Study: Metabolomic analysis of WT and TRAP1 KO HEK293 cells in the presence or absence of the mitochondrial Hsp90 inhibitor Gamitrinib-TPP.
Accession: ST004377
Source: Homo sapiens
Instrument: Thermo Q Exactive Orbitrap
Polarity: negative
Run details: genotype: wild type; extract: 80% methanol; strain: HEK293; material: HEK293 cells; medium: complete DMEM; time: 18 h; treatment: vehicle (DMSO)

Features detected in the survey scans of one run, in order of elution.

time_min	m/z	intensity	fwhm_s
17.81	312.891	2.2e5	78
17.81	426.890	4.0e4	73
17.81	235.913	3.9e4	71
17.81	313.891	3.7e4	75
17.81	347.919	3.6e4	94
17.81	274.907	2.9e4	87
17.84	132.954	2.9e4	87
17.84	184.986	2.8e4	89
17.86	172.966	3.0e4	15
17.88	356.910	2.9e4	92
17.90	141.012	4.5e4	41
17.90	338.897	4.4e4	113
17.90	492.654	3.6e4	17
17.92	254.961	1.2e5	216
17.95	336.899	2.2e5	139
17.95	119.039	3.0e4	34
17.97	154.948	3.6e5	22
17.99	390.869	5.0e4	66
17.99	76.970	3.4e4	34
17.99	114.936	2.9e4	77
18.03	233.924	8.7e4	89
18.03	196.976	8.0e4	20
18.03	174.962	7.2e4	92
18.03	155.009	3.4e4	17
18.08	282.958	1.7e5	243
18.12	224.024	2.8e4	77
18.14	250.948	4.7e4	143
18.17	162.956	6.1e4	77
18.17	396.866	5.4e4	69
18.19	154.948	3.6e5	8
18.19	330.902	2.4e5	77
18.19	269.942	1.2e5	90
18.19	408.879	5.7e4	63
18.19	371.869	3.3e4	81
18.19	138.988	3.2e4	237
18.19	248.024	2.7e4	17
18.21	137.941	1.7e5	83
18.21	198.955	4.0e4	155
18.21	76.970	3.0e4	19
18.21	434.928	2.9e4	74
18.21	139.938	2.7e4	87
18.23	418.902	4.0e4	106
18.23	95.980	2.9e4	189
18.25	292.892	1.2e5	89
18.25	169.098	7.0e4	289
18.25	302.001	3.5e4	86
18.25	155.009	3.2e4	28
18.28	340.923	4.9e4	104
18.28	470.895	4.3e4	83
18.28	154.997	3.0e4	78
18.30	276.932	7.0e4	209
18.30	234.922	5.9e4	86
18.30	172.950	3.3e4	90
18.32	370.869	1.0e5	85
18.32	414.876	5.7e4	79
18.32	562.860	5.0e4	62
18.32	161.036	3.1e4	158
18.32	411.090	2.7e4	83
18.32	252.486	2.7e4	16
18.34	311.902	6.1e4	87
18.34	222.028	5.9e4	96
18.34	254.883	2.7e4	91
18.39	337.899	5.3e4	108
18.39	186.934	3.9e4	85
18.41	184.938	9.0e4	85
18.41	155.009	3.5e4	26
18.41	172.965	3.3e4	16
18.41	238.994	2.9e4	11
18.43	310.902	2.7e5	89
18.43	293.891	2.9e4	85
18.45	474.843	6.4e4	69
18.45	141.022	3.8e4	19
18.47	156.944	2.8e4	90
18.47	122.033	2.7e4	176
18.50	484.880	1.5e5	79
18.50	181.010	1.4e5	224
18.50	283.029	7.6e4	135
18.50	408.902	7.3e4	79
18.50	207.009	3.0e4	98
18.52	141.023	4.1e4	29
18.52	172.966	3.3e4	25
18.54	120.035	1.3e5	362
18.56	336.965	4.5e4	91
18.56	186.518	3.8e4	81
18.59	312.900	3.2e4	86
18.63	110.940	5.0e4	67
18.63	155.009	3.4e4	29
18.65	258.921	5.4e4	150
18.74	234.976	9.2e4	172
18.74	180.018	3.8e4	82
18.74	76.970	3.2e4	32
18.76	118.970	3.8e4	163
18.76	329.925	2.8e4	79
18.78	246.981	1.1e5	149
18.78	557.177	6.4e4	16
18.78	314.928	3.4e4	155
18.81	407.902	1.3e5	94
18.81	263.035	1.2e5	112
18.81	388.892	7.0e4	98
18.81	334.969	4.3e4	70
18.81	141.023	4.1e4	16
18.81	190.015	3.6e4	20
18.81	449.105	2.9e4	20
18.83	154.948	3.8e5	40
18.83	286.912	1.8e5	83
18.83	328.925	1.6e5	113
18.83	142.996	5.6e4	233
18.83	512.877	2.8e4	85
18.83	364.889	2.7e4	41
18.85	305.023	1.6e5	90
18.85	364.961	8.6e4	145
18.85	135.031	4.8e4	9
18.85	141.012	4.8e4	83
18.85	212.929	2.9e4	82
18.87	292.959	8.0e4	119
18.87	237.125	7.9e4	231
18.89	116.973	1.2e5	237
18.89	387.027	7.1e4	57
18.89	143.021	6.7e4	174
18.89	141.013	4.7e4	45
18.89	446.964	4.3e4	86
18.89	494.867	2.9e4	79
18.92	263.013	8.5e4	95
18.92	534.888	4.9e4	57
18.92	328.985	4.4e4	86
18.92	218.964	4.1e4	178
18.92	452.939	3.0e4	30
18.94	214.981	9.4e4	166
18.94	299.002	8.2e4	116
18.94	466.869	3.4e4	85
18.96	137.004	1.3e5	160
18.96	292.946	1.3e5	89
18.96	430.874	4.6e4	156
18.96	76.970	2.8e4	11
19.69	75.009	3.1e5	5
19.69	165.986	6.4e4	5
19.69	72.993	6.4e4	5
19.69	115.004	5.1e4	5
19.69	182.964	5.0e4	5
19.69	87.009	4.7e4	5
19.69	196.984	3.4e4	5
19.69	88.988	3.3e4	5
19.69	88.004	3.3e4	5
19.69	103.999	3.0e4	5
19.69	349.979	3.0e4	5
19.72	114.020	4.1e4	5
19.72	119.035	3.0e4	7
19.92	165.986	6.3e4	5
19.94	103.004	2.9e5	16
19.94	96.970	1.4e5	8
19.94	172.958	1.1e5	10
19.94	149.009	9.5e4	5
19.94	115.004	5.5e4	18
19.94	73.030	4.9e4	7
19.94	175.025	4.4e4	12
19.94	118.999	4.0e4	10
19.94	130.015	3.5e4	4
19.94	191.020	3.3e4	16
19.94	139.001	2.7e4	14
19.97	155.002	1.8e5	7
19.97	94.981	1.4e5	10
19.97	132.030	5.4e4	10
19.97	141.031	2.9e4	7
19.99	85.004	6.9e4	8
19.99	106.041	3.8e4	7
19.99	126.020	2.8e4	10
20.01	130.015	4.3e4	5
20.04	165.986	1.8e5	8
20.04	113.036	4.6e4	11
20.04	100.004	4.5e4	11
20.04	112.999	3.3e4	11
20.06	92.026	3.0e4	12
20.08	89.025	7.1e4	12
20.08	97.041	6.5e4	14
20.11	114.020	2.4e5	18
20.11	72.993	1.6e5	15
20.11	128.035	1.4e5	7
20.11	96.009	1.2e5	19
20.11	111.020	1.1e5	10
20.11	113.036	7.9e4	4
20.11	74.025	5.4e4	14
20.11	108.020	5.0e4	11
20.11	107.025	4.3e4	12
20.11	118.999	4.1e4	8
20.13	155.002	3.1e5	8
20.13	128.035	1.3e5	10
20.13	116.929	1.3e5	22
20.13	172.958	1.1e5	5
20.13	99.020	9.9e4	10
20.13	145.963	7.9e4	16
20.13	90.020	5.6e4	16
20.13	103.999	4.9e4	33
20.15	146.966	6.9e4	19
20.24	128.035	2.0e5	7
20.29	111.020	1.6e5	10
20.31	165.986	4.2e5	18
20.31	103.004	1.7e5	34
20.33	128.035	2.6e5	6
20.33	92.026	1.1e5	11
20.40	172.958	1.7e5	16
20.43	89.025	1.6e5	17
20.72	196.984	3.0e5	44
20.72	349.978	2.6e5	45
20.72	126.965	1.9e5	44
20.72	145.963	1.3e5	44
20.72	451.975	8.1e4	43
20.72	142.015	2.7e4	12
21.00	174.947	3.8e5	16
21.00	116.929	1.4e5	18
21.00	146.966	1.1e5	15
21.00	255.233	9.9e4	7
21.00	232.980	9.8e4	14
21.00	156.001	9.8e4	15
21.00	176.984	9.4e4	16
21.00	191.020	8.9e4	8
21.00	194.947	8.9e4	16
21.00	100.986	8.8e4	18
21.00	283.264	7.7e4	5
21.00	216.929	7.2e4	16
21.00	156.991	7.2e4	14
21.00	173.958	6.1e4	14
21.00	197.097	5.9e4	19
21.00	181.947	5.9e4	49
21.00	167.020	4.5e4	38
21.00	176.936	4.2e4	16
21.00	256.992	3.8e4	12
21.00	146.025	3.7e4	22
21.00	204.971	3.5e4	12
21.00	219.176	3.4e4	15
21.00	101.981	2.8e4	49
21.02	181.010	8.0e4	8
21.02	130.087	6.5e4	15
21.02	156.999	6.2e4	15
21.02	136.991	5.9e4	14
21.02	238.892	5.4e4	12
21.02	217.003	5.3e4	15
21.02	95.980	5.0e4	16
21.02	154.948	4.8e4	12
21.02	92.975	4.4e4	11
21.02	156.005	4.2e4	15
21.02	76.970	4.0e4	30
21.02	215.010	4.0e4	22
21.02	96.977	4.0e4	7
21.02	125.025	2.8e4	11
21.04	117.030	1.9e5	4
21.06	133.014	3.6e5	16
21.06	100.999	3.6e5	14
21.06	88.988	1.8e5	7
21.08	118.015	3.6e5	16
21.08	313.079	2.9e5	14
21.08	394.004	2.8e5	6
21.08	89.043	2.2e5	8
21.08	215.983	1.9e5	5
21.08	197.976	1.7e5	5
21.08	449.972	1.7e5	6
21.08	147.041	1.4e5	13
21.10	91.004	2.7e5	13
21.10	184.961	2.1e5	13
21.10	144.044	2.1e5	13
21.10	223.028	1.6e5	6
21.10	105.019	1.4e5	7
21.12	183.041	3.5e5	13
21.12	206.057	3.4e5	13
21.12	157.026	3.0e5	14
21.12	169.026	2.9e5	14
21.12	140.055	2.8e5	13
21.12	145.026	2.6e5	12
21.12	184.036	2.6e5	12
21.12	79.018	1.9e5	12
21.12	178.026	1.9e5	13
21.12	213.063	1.8e5	14
21.12	196.036	1.6e5	13
21.12	201.052	1.6e5	12
21.12	112.028	1.5e5	13
21.12	106.005	1.4e5	12
21.14	114.031	4.4e5	14
21.14	165.031	4.1e5	14
21.14	130.015	4.1e5	14
21.14	103.004	3.9e5	16
21.14	212.068	3.5e5	13
21.14	138.039	3.4e5	14
21.14	186.052	2.8e5	14
21.14	144.042	2.7e5	14
21.14	210.052	2.7e5	14
21.14	224.068	2.6e5	13
21.14	197.057	2.4e5	14
21.14	146.046	2.2e5	16
21.14	125.047	2.1e5	13
21.14	142.015	2.0e5	13
21.14	260.079	1.9e5	12
21.14	128.010	1.9e5	14
21.14	212.104	1.5e5	6
21.14	195.077	1.5e5	13
21.14	193.037	1.5e5	12
21.14	228.063	1.3e5	12
21.14	175.026	1.3e5	6
21.16	195.052	4.5e5	14
21.16	159.041	4.4e5	14
21.16	96.033	3.8e5	14
21.16	121.028	3.8e5	13
21.16	173.057	3.8e5	14
21.16	185.057	3.7e5	14
21.16	155.057	3.3e5	13
21.16	119.049	3.2e5	13
21.16	129.067	3.0e5	13
21.16	156.030	3.0e5	14
21.16	187.072	2.8e5	14
21.16	135.044	2.8e5	13
21.16	119.037	2.8e5	10
21.16	106.017	2.7e5	14
21.16	118.051	2.7e5	14
21.16	151.015	2.7e5	14
21.16	104.035	2.7e5	14
21.16	151.026	2.7e5	14
21.16	208.084	2.7e5	12
21.16	179.066	2.4e5	13
21.16	145.062	2.3e5	14
21.16	251.079	2.2e5	13
21.16	129.019	2.1e5	13
21.16	161.036	2.1e5	13
21.16	238.084	2.0e5	12
21.16	80.014	1.7e5	13
21.16	73.041	1.7e5	13
21.16	224.079	1.7e5	9
21.16	201.089	1.6e5	6
21.16	172.036	1.6e5	12
21.16	101.061	1.5e5	17
21.16	147.044	1.5e5	12
21.16	105.033	1.3e5	8
21.16	253.094	1.3e5	13
21.18	185.047	3.7e5	12
21.18	123.031	3.7e5	14
21.18	141.021	3.4e5	12
21.18	222.089	3.4e5	11
21.18	163.026	2.8e5	14
21.18	200.068	2.6e5	14
21.18	103.018	2.6e5	13
21.18	156.078	2.5e5	13
21.18	219.052	2.3e5	13
21.18	148.015	2.2e5	13
21.18	192.053	2.2e5	12
21.18	145.016	2.1e5	11
21.18	249.099	2.1e5	11
21.18	96.046	2.0e5	13
21.18	181.037	2.0e5	12
21.18	130.029	1.9e5	13
21.18	227.079	1.8e5	13
21.18	222.100	1.7e5	12
21.18	133.028	1.7e5	8
21.18	71.014	1.7e5	14
21.18	124.060	1.6e5	13
21.18	180.061	1.6e5	12
21.20	138.020	4.4e5	13
21.20	198.052	4.3e5	14
21.20	153.042	4.3e5	13
21.20	158.057	4.2e5	13
21.20	155.037	3.9e5	12
21.20	126.067	3.9e5	13
21.20	235.084	3.9e5	12
21.20	96.057	3.7e5	13
21.20	192.042	3.6e5	13
21.20	183.052	3.4e5	13
21.20	153.078	3.2e5	11
21.20	237.099	3.1e5	12
21.20	144.020	3.0e5	13
21.20	171.078	3.0e5	13
21.20	179.046	2.9e5	13
21.20	179.094	2.8e5	13
21.20	192.089	2.8e5	11
21.20	194.068	2.7e5	12
21.20	99.056	2.5e5	13
21.20	239.078	2.4e5	13
21.20	226.083	2.4e5	12
21.20	77.015	2.3e5	13
21.20	105.009	2.3e5	14
21.20	214.083	2.3e5	13
21.20	102.010	2.2e5	13
21.20	113.072	2.1e5	13
21.20	141.042	2.1e5	13
21.20	163.070	2.0e5	12
21.20	124.004	2.0e5	14
21.20	237.063	2.0e5	11
21.20	124.028	2.0e5	14
21.20	247.084	1.9e5	13
21.20	225.063	1.9e5	12
21.20	194.076	1.9e5	13
21.20	172.073	1.9e5	13
21.20	225.099	1.8e5	13
21.20	147.020	1.8e5	13
21.20	92.014	1.8e5	12
21.20	186.067	1.8e5	8
21.20	186.042	1.8e5	13
21.20	111.009	1.7e5	14
21.20	81.009	1.6e5	12
21.20	222.063	1.6e5	13
21.20	87.045	1.5e5	14
21.20	167.083	1.5e5	8
21.22	234.063	2.1e5	11
21.22	162.042	1.6e5	14
21.22	78.959	1.6e5	14
21.22	201.042	1.4e5	12
21.24	126.905	2.0e5	13
21.24	117.056	1.6e5	14
21.26	241.084	2.2e5	11
21.26	119.044	2.0e5	13
